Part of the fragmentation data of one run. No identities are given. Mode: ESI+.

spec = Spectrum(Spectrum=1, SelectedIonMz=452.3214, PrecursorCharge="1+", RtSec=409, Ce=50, ions=[(65.901,432),(76.198,396),(82.247,400),(85.285,391),(89.059,730),(91.966,419),(228.416,999),(234.484,394)])

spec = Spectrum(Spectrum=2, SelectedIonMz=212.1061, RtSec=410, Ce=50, ions=[(48.965,710),(58.065,999),(68.187,863),(83.891,890),(103.592,811),(118.510,799),(196.388,812)])

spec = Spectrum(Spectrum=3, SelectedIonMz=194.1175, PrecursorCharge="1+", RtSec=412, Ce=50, ions=[(49.121,225),(49.140,206),(57.522,269),(58.065,314),(87.285,214),(107.050,276),(110.505,260),(117.443,220),(135.044,999)])

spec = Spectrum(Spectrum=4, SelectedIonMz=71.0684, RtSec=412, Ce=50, ions=[(58.125,68),(71.068,999)])

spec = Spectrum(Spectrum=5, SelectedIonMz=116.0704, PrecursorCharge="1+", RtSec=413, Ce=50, ions=[(70.065,999),(116.070,201)])

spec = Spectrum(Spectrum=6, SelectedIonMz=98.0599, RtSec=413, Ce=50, ions=[(70.065,999),(98.060,329)])

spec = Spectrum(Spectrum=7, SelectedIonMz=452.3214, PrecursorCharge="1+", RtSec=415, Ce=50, ions=[(89.059,202),(152.388,166),(175.049,183),(228.428,999),(283.702,197),(410.515,205)])

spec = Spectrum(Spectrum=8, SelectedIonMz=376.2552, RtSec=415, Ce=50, ions=[(62.946,368),(84.081,999),(87.129,321),(129.102,944),(142.348,358),(228.407,671)])

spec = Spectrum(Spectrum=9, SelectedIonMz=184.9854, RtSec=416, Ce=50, ions=[(42.641,694),(45.866,711),(59.195,695),(68.648,771),(74.672,795),(86.097,999),(149.408,758)])

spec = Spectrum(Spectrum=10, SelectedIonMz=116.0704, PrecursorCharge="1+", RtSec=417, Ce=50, ions=[(70.065,999),(116.071,202)])

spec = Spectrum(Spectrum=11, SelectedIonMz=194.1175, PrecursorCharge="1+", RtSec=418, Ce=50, ions=[(93.908,267),(135.044,999),(164.819,334),(194.118,401)])

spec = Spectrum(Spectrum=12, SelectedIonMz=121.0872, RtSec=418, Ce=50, ions=[(56.049,161),(74.079,623),(104.058,779),(121.084,999)])

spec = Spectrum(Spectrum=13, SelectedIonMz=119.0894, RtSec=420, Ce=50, ions=[(45.776,844),(73.084,744),(84.204,739),(114.711,999)])

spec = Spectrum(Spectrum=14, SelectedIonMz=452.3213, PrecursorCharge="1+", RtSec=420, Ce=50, ions=[(58.770,155),(60.452,192),(89.060,187),(116.649,167),(170.543,170),(194.421,188),(209.072,201),(228.412,999),(270.951,160)])

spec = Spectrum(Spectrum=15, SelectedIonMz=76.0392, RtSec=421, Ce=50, ions=[(49.369,999),(58.065,899)])

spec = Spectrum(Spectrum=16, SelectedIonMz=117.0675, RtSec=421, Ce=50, ions=[(70.065,298),(71.068,999)])

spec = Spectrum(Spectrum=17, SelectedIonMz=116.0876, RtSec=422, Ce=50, ions=[(70.065,999)])

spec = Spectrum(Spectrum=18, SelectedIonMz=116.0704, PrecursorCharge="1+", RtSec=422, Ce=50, ions=[(70.065,999),(116.071,209)])

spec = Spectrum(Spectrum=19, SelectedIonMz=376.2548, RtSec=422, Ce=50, ions=[(84.081,999),(96.018,328),(129.102,999),(136.990,285)])

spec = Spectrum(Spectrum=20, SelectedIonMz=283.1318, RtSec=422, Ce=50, ions=[(75.496,130),(75.515,163),(77.786,129),(78.935,150),(115.794,125),(187.644,137),(198.790,133),(228.417,999)])

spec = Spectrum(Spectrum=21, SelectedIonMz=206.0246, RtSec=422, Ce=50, ions=[(74.676,979),(75.071,999)])

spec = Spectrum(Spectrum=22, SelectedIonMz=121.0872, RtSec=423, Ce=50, ions=[(57.019,57),(74.078,999),(93.069,82),(103.055,74),(104.058,231),(121.085,539)])

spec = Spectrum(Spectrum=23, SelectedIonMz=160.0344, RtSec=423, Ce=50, ions=[(47.471,974),(71.001,925),(128.136,999),(136.625,910)])

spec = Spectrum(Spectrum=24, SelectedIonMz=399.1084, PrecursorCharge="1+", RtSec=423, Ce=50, ions=[(70.320,469),(72.156,430),(88.678,432),(173.091,441),(194.049,792),(228.399,581),(228.424,999),(315.404,435)])

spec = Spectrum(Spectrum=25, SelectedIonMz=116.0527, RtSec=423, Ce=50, ions=[(70.065,999)])

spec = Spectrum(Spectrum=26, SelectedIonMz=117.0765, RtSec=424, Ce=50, ions=[(70.065,305),(71.068,999),(117.074,265)])

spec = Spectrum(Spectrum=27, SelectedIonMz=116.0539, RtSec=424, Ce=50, ions=[(70.065,999)])

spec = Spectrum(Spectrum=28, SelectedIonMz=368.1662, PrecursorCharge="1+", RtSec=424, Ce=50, ions=[(52.989,888),(95.875,669),(101.958,722),(180.034,885),(181.901,900),(210.056,999)])

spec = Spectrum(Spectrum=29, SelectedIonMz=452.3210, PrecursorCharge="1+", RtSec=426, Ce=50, ions=[(89.059,983),(99.901,919),(247.226,900),(310.765,999)])

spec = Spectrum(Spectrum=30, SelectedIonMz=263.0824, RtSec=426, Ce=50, ions=[(70.065,999),(71.335,53),(72.387,62),(82.820,59),(86.096,60),(94.460,48),(166.664,56),(228.412,148)])

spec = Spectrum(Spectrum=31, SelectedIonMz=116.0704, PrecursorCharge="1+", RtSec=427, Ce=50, ions=[(70.065,999),(116.070,202)])

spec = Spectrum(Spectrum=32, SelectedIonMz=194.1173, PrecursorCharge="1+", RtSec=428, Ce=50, ions=[(54.933,289),(58.065,412),(135.044,999),(154.667,282)])

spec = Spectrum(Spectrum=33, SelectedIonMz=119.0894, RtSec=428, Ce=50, ions=[(54.490,594),(61.459,542),(73.084,999),(76.413,514)])

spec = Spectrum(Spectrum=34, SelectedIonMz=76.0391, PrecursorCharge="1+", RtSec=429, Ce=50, ions=[(41.438,759),(43.916,698),(58.065,999),(58.377,852),(58.758,650)])

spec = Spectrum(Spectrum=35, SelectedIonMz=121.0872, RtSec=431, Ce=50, ions=[(59.978,123),(74.079,649),(91.054,167),(104.058,496),(121.084,999)])

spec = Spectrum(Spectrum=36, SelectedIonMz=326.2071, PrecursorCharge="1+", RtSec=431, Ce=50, ions=[(51.933,769),(56.052,657),(72.081,999),(164.132,767)])

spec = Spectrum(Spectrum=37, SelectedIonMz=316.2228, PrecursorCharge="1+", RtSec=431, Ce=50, ions=[(72.081,637),(94.484,393),(94.546,445),(111.040,400),(228.411,999),(264.594,484),(282.941,451)])

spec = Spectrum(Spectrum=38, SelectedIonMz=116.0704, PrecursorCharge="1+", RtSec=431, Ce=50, ions=[(70.065,999),(116.071,217)])

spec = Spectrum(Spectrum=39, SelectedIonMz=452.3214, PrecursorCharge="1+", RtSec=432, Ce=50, ions=[(54.818,331),(57.407,322),(61.426,289),(61.431,297),(65.805,337),(77.343,319),(77.684,339),(144.313,336),(193.294,333),(193.478,353),(228.427,999),(390.625,324)])

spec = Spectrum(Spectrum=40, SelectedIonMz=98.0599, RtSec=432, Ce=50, ions=[(70.065,999),(98.060,429)])

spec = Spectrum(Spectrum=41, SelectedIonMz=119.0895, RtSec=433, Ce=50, ions=[(69.072,735),(73.084,940),(91.054,885),(102.092,810),(103.055,969),(119.090,999)])

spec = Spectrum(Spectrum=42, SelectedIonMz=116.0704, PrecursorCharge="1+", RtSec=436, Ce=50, ions=[(70.065,999),(116.071,214)])

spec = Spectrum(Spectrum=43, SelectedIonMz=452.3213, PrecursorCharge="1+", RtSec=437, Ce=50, ions=[(83.226,306),(125.588,338),(134.967,399),(135.695,365),(169.726,366),(228.430,999),(306.019,362),(376.347,405)])

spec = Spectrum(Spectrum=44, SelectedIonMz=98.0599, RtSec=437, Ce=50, ions=[(70.065,999),(98.060,251)])

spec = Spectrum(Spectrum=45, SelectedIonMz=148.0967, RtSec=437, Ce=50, ions=[(44.049,452),(84.044,999),(104.070,334),(109.004,338),(110.131,330)])

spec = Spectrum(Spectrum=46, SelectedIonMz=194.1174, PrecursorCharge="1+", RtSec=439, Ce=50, ions=[(58.065,631),(135.044,999),(163.012,358),(194.117,635)])

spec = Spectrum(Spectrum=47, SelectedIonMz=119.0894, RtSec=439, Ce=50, ions=[(40.348,510),(41.154,641),(50.104,535),(52.869,508),(63.392,581),(73.084,999),(77.403,576),(119.089,695)])

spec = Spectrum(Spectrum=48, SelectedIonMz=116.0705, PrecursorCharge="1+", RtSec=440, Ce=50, ions=[(70.065,999),(116.071,198)])

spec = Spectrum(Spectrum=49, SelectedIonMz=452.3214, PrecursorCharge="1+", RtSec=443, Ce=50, ions=[(60.930,441),(155.070,999),(196.035,462),(415.361,454)])

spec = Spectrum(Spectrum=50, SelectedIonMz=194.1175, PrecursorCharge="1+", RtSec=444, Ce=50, ions=[(107.049,282),(120.980,246),(135.044,999),(165.817,224),(194.116,354)])

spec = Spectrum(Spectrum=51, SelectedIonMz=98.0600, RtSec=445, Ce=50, ions=[(70.065,999),(98.060,239)])

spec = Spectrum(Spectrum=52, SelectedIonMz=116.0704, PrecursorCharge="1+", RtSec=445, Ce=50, ions=[(70.065,999),(116.071,205)])

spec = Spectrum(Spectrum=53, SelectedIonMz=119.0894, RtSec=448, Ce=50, ions=[(73.084,761),(102.091,999),(103.055,934),(107.079,853)])

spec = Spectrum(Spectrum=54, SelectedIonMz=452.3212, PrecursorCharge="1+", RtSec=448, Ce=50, ions=[(62.202,584),(97.733,631),(102.744,542),(228.424,999),(231.061,602),(266.822,701),(291.373,624),(431.964,642)])

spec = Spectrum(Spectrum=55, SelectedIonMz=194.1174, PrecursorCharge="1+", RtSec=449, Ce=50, ions=[(58.065,296),(107.049,329),(135.044,999),(194.118,353)])

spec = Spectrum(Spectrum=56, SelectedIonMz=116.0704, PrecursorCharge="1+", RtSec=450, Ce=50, ions=[(70.065,999),(116.071,210)])

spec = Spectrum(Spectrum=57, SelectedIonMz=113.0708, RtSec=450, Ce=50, ions=[(44.049,999),(45.387,554),(68.901,629)])

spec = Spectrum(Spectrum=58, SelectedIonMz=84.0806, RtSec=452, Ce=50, ions=[(56.049,258),(84.081,999)])

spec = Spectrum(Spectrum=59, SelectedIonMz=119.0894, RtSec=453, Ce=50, ions=[(56.033,593),(73.084,999),(102.091,776),(119.089,735)])

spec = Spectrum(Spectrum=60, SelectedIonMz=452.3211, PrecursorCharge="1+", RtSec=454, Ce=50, ions=[(123.157,873),(155.070,999),(243.899,882),(362.968,957)])

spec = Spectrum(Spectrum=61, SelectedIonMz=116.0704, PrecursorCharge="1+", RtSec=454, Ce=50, ions=[(70.065,999),(116.071,204)])

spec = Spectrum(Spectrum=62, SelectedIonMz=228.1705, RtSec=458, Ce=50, ions=[(70.065,999),(72.081,629),(84.081,810),(84.956,408),(127.087,805),(183.150,470),(211.144,968),(228.173,610)])

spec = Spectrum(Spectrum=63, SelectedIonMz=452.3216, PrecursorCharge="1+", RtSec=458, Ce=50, ions=[(69.488,148),(89.060,163),(126.393,155),(163.748,133),(228.407,999)])

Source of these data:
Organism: Escherichia coli
Instrument: Thermo Orbitrap Exploris 240
Dose: 4x MIC
Time: 4 h
Material: culture supernatant
Strain: clinical isolate
Study: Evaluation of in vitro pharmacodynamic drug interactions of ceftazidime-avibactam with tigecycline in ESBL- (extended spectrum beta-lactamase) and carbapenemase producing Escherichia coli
